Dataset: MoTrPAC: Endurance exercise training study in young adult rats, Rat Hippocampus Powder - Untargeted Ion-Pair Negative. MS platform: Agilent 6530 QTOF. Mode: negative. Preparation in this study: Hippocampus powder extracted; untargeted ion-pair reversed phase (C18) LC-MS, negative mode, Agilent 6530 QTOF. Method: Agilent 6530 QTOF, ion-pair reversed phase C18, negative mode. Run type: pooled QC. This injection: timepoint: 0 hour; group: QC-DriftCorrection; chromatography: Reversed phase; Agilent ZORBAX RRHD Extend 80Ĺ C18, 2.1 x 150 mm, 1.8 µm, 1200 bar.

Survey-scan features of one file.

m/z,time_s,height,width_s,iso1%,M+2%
1028.172,86,9.0e3,13,27,10
909.136,86,5.9e3,15,-,-
980.018,90,5.5e5,4,25,5
982.992,90,4.4e4,4,22,-
955.971,90,3.5e4,4,20,39
1037.930,90,2.5e4,3,35,-
1061.012,90,1.2e4,3,51,14
966.000,90,1.1e4,3,-,-
1051.947,90,1.1e4,4,-,-
768.117,92,6.2e3,15,22,-
444.032,97,6.8e3,17,15,-
135.032,123,6.4e3,12,-,-
151.026,136,1.9e4,15,10,-
478.142,142,6.3e3,12,23,-
116.929,143,1.8e4,17,12,8
436.242,143,8.3e3,7,-,-
430.224,143,6.9e3,7,24,-
374.157,144,5.1e4,8,18,3
243.063,144,4.6e4,10,13,-
396.139,144,1.8e4,10,19,-
380.177,144,1.1e4,9,14,-
283.164,144,9.8e3,7,18,-
561.171,144,6.8e3,8,31,40
518.246,144,6.7e3,7,17,-
549.215,144,6.2e3,9,33,-
487.132,147,3.5e4,12,23,6
359.003,148,6.6e3,9,-,-
366.999,218,6.3e3,9,-,-
201.982,221,5.8e3,16,-,-
414.127,223,6.5e3,19,-,-
331.047,224,8.6e3,18,16,-
146.046,226,7.7e4,11,6,-
183.971,226,2.4e4,15,-,-
132.924,226,8.7e3,15,-,-
99.926,226,7.3e3,15,-,-
128.036,226,6.1e3,7,11,-
102.056,227,1.1e4,8,6,-
215.961,228,1.1e4,15,-,-
115.921,229,6.7e3,16,-,-
245.972,230,2.0e4,17,-,-
158.939,245,7.9e3,13,14,-
132.030,258,8.7e3,10,12,-
115.921,260,1.6e4,8,-,-
231.956,260,1.1e4,10,19,7
132.924,260,9.1e3,8,19,-
99.926,260,7.2e3,8,-,-
143.976,260,6.6e3,8,17,-
436.053,261,6.3e3,10,20,-
980.017,264,5.7e5,4,25,5
1037.930,264,4.2e4,3,32,12
955.972,264,2.4e4,3,-,-
1079.941,264,1.9e4,3,40,-
1053.032,264,1.8e4,4,27,-
982.995,264,1.7e4,7,-,-
1051.945,264,1.5e4,3,35,11
957.969,264,9.2e3,3,-,-
966.001,264,8.4e3,4,-,-
1023.978,264,7.6e3,4,-,-
805.986,264,5.9e3,4,-,-
116.929,282,9.3e3,24,-,-
158.939,284,9.7e3,27,-,-
487.100,296,2.1e4,12,18,5
428.027,296,6.9e3,11,21,-
547.121,297,2.8e4,11,17,-
605.035,297,8.1e3,12,-,-
445.053,316,2.9e4,9,13,5
435.959,332,7.1e3,8,22,-
547.084,334,8.8e3,4,18,-
273.038,335,5.8e4,5,8,3
173.009,336,1.1e4,14,-,-
142.999,336,5.9e3,9,-,-
175.025,341,5.4e4,9,8,-
134.047,342,1.9e4,8,9,-
493.017,342,1.1e4,10,26,-
440.106,343,4.1e4,8,19,4
533.186,343,1.6e4,6,25,-
586.098,343,1.1e4,7,-,-
326.111,343,8.5e3,8,18,-
266.090,343,7.6e3,8,18,-
587.104,343,7.5e3,6,32,24
1087.325,344,6.7e3,6,53,20
380.030,345,7.7e3,9,23,20
511.028,345,7.3e3,9,21,-
308.099,353,2.8e4,6,13,-
500.126,353,2.2e4,5,19,-
191.020,353,1.2e4,8,-,-
617.205,354,3.1e4,5,29,7
518.136,354,8.4e3,5,19,-
554.149,355,2.8e4,3,18,-
245.043,355,1.4e4,4,10,-
406.076,356,1.4e4,4,8,-
582.068,357,1.0e4,5,-,-
722.988,357,7.1e3,4,22,-
560.140,357,6.6e3,5,34,13
194.947,358,8.3e4,5,-,-
96.970,358,4.8e4,5,-,-
292.923,358,4.3e4,5,-,-
176.936,358,3.2e4,5,-,-
390.900,358,2.6e4,5,-,-
488.877,358,1.8e4,5,-,-
78.960,358,1.7e4,5,-,-
639.765,358,1.1e4,5,-,-
586.854,358,9.9e3,4,-,-
624.801,360,6.1e3,8,-,-
955.972,366,1.6e4,22,27,-
134.895,370,1.5e4,18,-,-
136.892,370,6.4e3,18,-,-
801.063,375,1.2e4,8,24,-
639.011,375,8.9e3,13,15,-
519.052,376,3.9e4,8,15,7
259.023,376,6.0e3,12,10,-
1061.092,376,5.9e3,6,33,16
1010.026,383,1.3e4,12,28,8
431.036,403,1.1e4,7,14,-
625.032,404,8.5e3,6,19,-
552.984,404,6.3e3,8,16,-
462.978,404,6.2e3,9,9,-
343.020,405,7.6e4,6,7,3
537.016,405,4.6e4,6,12,5
171.007,405,3.2e4,8,3,-
709.029,405,2.7e4,6,14,6
903.025,405,1.7e4,6,20,8
365.002,405,1.7e4,8,10,-
731.012,405,1.5e4,7,17,7
515.034,405,1.0e4,6,-,-
558.998,405,8.9e3,9,14,-
1091.002,405,8.4e3,6,51,23
1097.020,405,8.0e3,6,24,14
472.063,405,7.3e3,6,19,-
918.993,405,6.0e3,6,22,-
925.007,406,6.7e3,7,22,-
828.988,406,6.3e3,8,23,16
634.992,406,6.0e3,8,-,-
694.066,409,5.9e3,3,-,-
500.072,410,3.9e4,5,19,11
672.085,410,2.1e4,4,47,19
1001.150,410,1.1e4,4,63,31
598.049,410,7.7e3,4,19,-
927.115,410,7.2e3,4,28,-
516.040,410,6.2e3,4,-,-
522.054,410,5.8e3,4,-,-
478.090,411,1.3e5,6,18,8
807.156,411,4.5e4,6,28,16
829.137,411,1.5e4,4,30,23
1136.220,411,1.1e4,5,43,27
823.124,411,1.0e4,4,33,23
964.207,412,2.9e4,7,38,26
651.110,412,2.2e4,9,33,18
733.118,412,1.5e4,9,30,17
657.124,412,1.5e4,9,33,18
980.173,412,1.4e4,9,45,30
669.080,412,1.1e4,8,36,53
1062.183,412,7.7e3,6,43,26
306.077,413,6.6e5,7,14,6
613.161,413,3.8e5,6,26,13
635.142,413,2.7e5,8,26,14
958.191,413,2.3e4,7,39,26
976.163,413,1.2e4,7,43,68
942.225,413,1.0e4,7,40,27
998.146,413,6.2e3,8,47,54
272.089,414,1.2e4,8,15,-
404.051,414,7.9e3,9,-,-
473.102,415,1.4e4,6,32,-
166.018,415,7.3e3,7,-,-
476.076,415,7.1e3,10,22,-
406.002,415,6.4e3,10,23,-
328.059,416,2.0e4,11,17,-
418.070,416,1.7e4,6,18,-
763.101,416,1.2e4,6,27,17
607.133,416,9.9e3,10,31,14
1076.199,416,8.5e3,5,43,38
426.036,416,6.4e3,10,-,-
440.052,417,2.7e4,6,17,8
769.117,417,1.5e4,5,28,17
881.111,417,9.3e3,5,25,23
574.026,418,6.2e3,7,24,-
536.096,419,5.8e3,11,21,-
774.094,430,3.9e4,7,28,8
892.119,430,1.6e4,7,35,13
796.075,430,1.0e4,9,38,16
969.184,430,6.2e3,9,41,17
906.135,430,5.9e3,5,35,-
662.102,432,4.4e5,7,27,6
540.054,432,2.6e5,7,19,4
993.656,432,7.6e4,6,80,-
760.077,432,5.0e4,9,28,11
762.027,432,9.9e3,9,34,16
932.632,432,6.8e3,6,80,-
963.155,432,6.1e3,7,33,12
1004.647,433,1.6e4,7,73,-
662.604,433,1.3e4,4,-,-
834.114,433,1.0e4,8,29,13
725.097,433,8.6e3,11,36,-
562.036,433,8.5e3,10,-,-
744.104,434,2.8e4,10,29,8
684.083,434,2.1e4,10,30,7
644.038,435,8.5e3,10,24,-
782.060,435,6.6e3,11,31,-
922.132,437,8.2e3,7,32,14
985.153,438,2.0e4,6,41,15
1007.135,438,1.3e4,6,40,-
146.966,438,1.2e4,13,-,-
645.097,440,1.0e4,6,27,7
582.074,441,1.0e4,6,19,-
130.945,461,6.4e3,14,-,-
378.098,462,1.4e4,6,22,8
400.079,462,6.4e3,6,19,-
638.127,464,8.2e3,8,30,-
519.052,467,1.1e4,7,18,-
429.021,467,7.9e3,6,10,-
259.022,467,6.5e3,9,-,-
451.002,467,5.8e3,6,-,-
583.058,472,1.8e4,7,20,-
493.026,473,3.9e4,6,18,5
515.008,473,1.1e4,7,20,-
839.043,473,1.0e4,6,25,12
449.057,473,5.9e3,5,21,-
647.064,474,1.9e5,6,21,7
323.028,474,2.9e4,6,15,4
669.046,474,2.9e4,6,24,-
971.099,474,2.2e4,5,35,14
993.081,474,2.1e4,5,37,12
345.010,474,1.0e4,6,15,-
861.025,474,7.6e3,6,24,17
422.955,474,6.1e3,6,-,-
1015.063,475,1.3e4,5,31,-
408.006,475,1.3e4,6,12,-
754.024,475,6.2e3,11,32,-
671.044,479,2.2e4,5,25,-
686.054,479,2.2e4,5,25,-
1102.055,481,7.7e3,5,-,-
710.064,482,1.7e5,4,26,-
1073.104,482,5.7e4,4,38,-
695.053,482,5.2e4,5,25,-
1095.084,482,3.3e4,4,-,-
979.969,482,3.0e4,5,26,5
347.023,482,2.7e4,5,15,-
1058.093,482,2.4e4,4,40,17
732.045,482,1.8e4,5,-,-
1080.074,482,1.4e4,5,-,-
146.966,487,1.1e4,25,-,-
980.017,502,4.6e5,4,23,5
982.991,502,3.3e5,3,20,4
955.971,502,1.7e4,4,-,-
1051.945,502,1.4e4,4,30,-
957.969,502,6.3e3,6,-,-
1062.018,502,5.8e3,4,19,-
61.989,507,7.0e3,12,-,-
709.116,509,6.8e3,15,-,-
1169.122,509,6.7e3,3,-,-
715.101,510,1.0e5,11,-,-
737.082,510,9.0e3,13,31,-
717.105,510,7.0e3,11,-,-
1073.655,510,6.5e3,9,23,-
708.137,511,1.3e4,8,-,-
693.119,512,2.2e6,8,25,6
1040.183,512,9.1e5,7,41,13
445.981,512,2.6e4,8,23,7
59.960,512,8.8e3,5,-,-
346.056,513,3.1e5,9,14,2
565.166,513,4.2e4,6,25,7
1055.200,513,7.5e3,7,-,-
444.030,514,8.3e3,11,-,-
587.148,514,6.8e3,7,33,-
791.088,514,6.0e3,11,35,-
1062.164,515,1.6e5,10,40,12
716.103,515,3.0e4,11,-,-
428.059,515,2.9e4,13,-,-
409.051,515,1.3e4,11,17,-
1062.665,515,9.9e3,9,27,-
1084.145,516,4.3e4,12,40,12
1078.136,516,1.5e4,10,41,18
1073.155,516,8.7e3,9,-,-
431.033,517,2.5e4,13,16,5
1100.117,517,7.5e3,7,48,25
510.062,517,7.2e3,15,-,-
1169.123,517,7.0e3,7,47,14
450.041,517,6.1e3,14,19,-
800.078,518,1.2e4,9,31,-
513.036,518,6.2e3,8,22,-
146.966,521,9.8e3,23,-,-
61.989,521,7.7e3,18,-,-
655.108,540,1.7e4,5,29,-
506.157,540,1.1e4,5,28,-
980.189,540,9.1e3,5,42,24
940.197,540,8.8e3,5,42,20
634.130,541,2.5e4,11,54,13
958.207,541,1.6e4,11,37,21
711.070,542,7.2e3,9,40,19
611.146,543,1.4e6,8,28,14
633.127,546,8.7e4,10,-,-
649.096,546,8.1e3,11,-,-
554.124,547,8.6e3,6,31,19
485.102,549,1.3e4,6,22,12
146.966,551,9.1e3,6,-,-
822.180,554,1.0e4,7,31,-
536.069,554,1.0e4,7,26,-
632.101,555,1.2e4,4,-,-
865.118,555,1.0e4,4,-,-
654.082,555,9.1e3,5,-,-
843.135,555,8.9e3,4,-,-
421.064,555,7.4e3,4,-,-
1076.153,555,5.9e3,4,-,-
1057.194,557,6.7e3,4,40,-
824.177,557,6.6e3,5,38,-
613.140,558,1.7e5,5,25,6
846.158,558,1.4e4,5,33,8
698.117,559,1.2e4,5,20,-
635.122,559,9.4e3,5,23,-
837.087,559,9.3e3,4,31,-
815.105,559,6.4e3,4,34,-
61.989,559,6.3e3,8,-,-
604.070,560,1.2e5,5,21,-
626.052,560,1.2e4,5,22,-
689.047,560,6.3e3,4,-,-
605.339,560,6.3e3,5,-,-
587.030,561,2.2e4,9,19,-
1192.106,561,1.4e4,5,35,-
599.194,561,7.7e3,6,26,10
1179.194,561,6.0e3,5,33,-
565.048,562,2.9e5,7,18,5
1170.124,562,2.4e4,5,43,-
1153.084,562,1.4e4,5,40,18
1175.065,562,6.0e3,7,33,-
1172.129,563,6.9e4,5,41,13
1131.102,563,3.7e4,5,40,13
1194.110,564,2.1e4,7,36,15
762.078,564,2.0e4,6,24,9
784.059,564,1.1e4,7,24,7
705.999,564,7.8e3,4,33,-
606.075,565,6.7e5,6,21,6
803.104,565,3.9e4,7,30,10
628.056,565,2.7e4,8,21,6
825.086,567,1.8e4,7,29,10
535.037,567,6.9e3,6,20,-
562.083,570,1.1e4,10,25,7
302.100,570,6.4e3,6,-,-
371.071,571,9.7e4,9,14,4
568.101,571,4.8e4,6,22,6
787.113,571,2.1e4,5,31,8
590.082,571,2.0e4,6,24,5
765.130,571,1.7e4,5,33,12
584.070,571,7.6e3,7,27,11
781.098,571,7.6e3,5,31,-
174.041,572,3.1e4,11,9,-
785.104,572,1.2e4,5,28,-
393.053,572,1.2e4,7,21,-
809.094,572,8.6e3,6,35,-
1006.123,572,8.3e3,6,35,12
588.075,573,3.7e4,7,21,-
807.086,573,7.2e3,5,22,-
558.065,579,2.0e5,6,19,5
1139.118,579,1.8e4,5,36,16
1117.136,579,1.8e4,5,39,16
580.046,579,1.8e4,6,18,8
643.042,579,1.2e4,6,22,-
1161.099,579,9.3e3,5,38,17
665.068,580,1.7e4,7,24,12
525.020,580,9.3e3,6,14,-
788.069,580,7.9e3,6,30,19
1001.088,581,2.1e4,5,25,11
1023.071,581,1.1e4,5,39,10
207.015,581,6.7e3,6,-,-
590.091,581,6.5e3,6,-,-
442.017,582,2.6e4,6,17,5
402.996,583,9.5e3,6,14,-
885.041,583,9.2e3,5,31,11
846.020,583,8.3e3,5,24,-
907.023,583,7.1e3,5,24,-
694.129,584,8.7e3,10,34,-
61.989,584,7.0e3,14,-,-
507.141,587,6.4e3,6,23,-
742.068,588,6.2e4,6,26,6
840.036,588,3.6e4,5,28,14
938.003,588,9.4e3,5,31,21
959.986,588,8.4e3,5,-,-
605.107,588,7.2e3,5,31,-
862.018,588,6.8e3,5,33,15
620.020,588,5.9e3,7,28,-
762.084,590,2.5e4,5,30,-
784.066,590,1.9e4,5,30,15
882.035,590,1.1e4,4,23,-
686.100,591,1.5e4,5,31,8
1124.062,591,1.2e4,4,35,16
96.961,591,9.5e3,8,-,-
194.928,591,7.7e3,8,-,-
664.118,592,4.6e5,6,26,6
1004.113,592,5.4e4,5,34,10
1026.095,592,1.6e4,4,37,10
1082.062,592,6.7e3,5,29,-
798.933,592,6.5e3,4,-,-
700.967,593,2.2e4,6,16,7
523.991,593,7.0e3,6,-,-
1062.945,593,6.2e3,5,25,-
678.985,594,8.4e4,6,15,5
338.989,594,6.6e4,7,9,4
1091.147,594,2.5e4,6,38,14
1040.962,594,2.5e4,5,21,12
1018.980,594,7.0e3,5,21,-
766.019,595,2.8e5,6,20,6
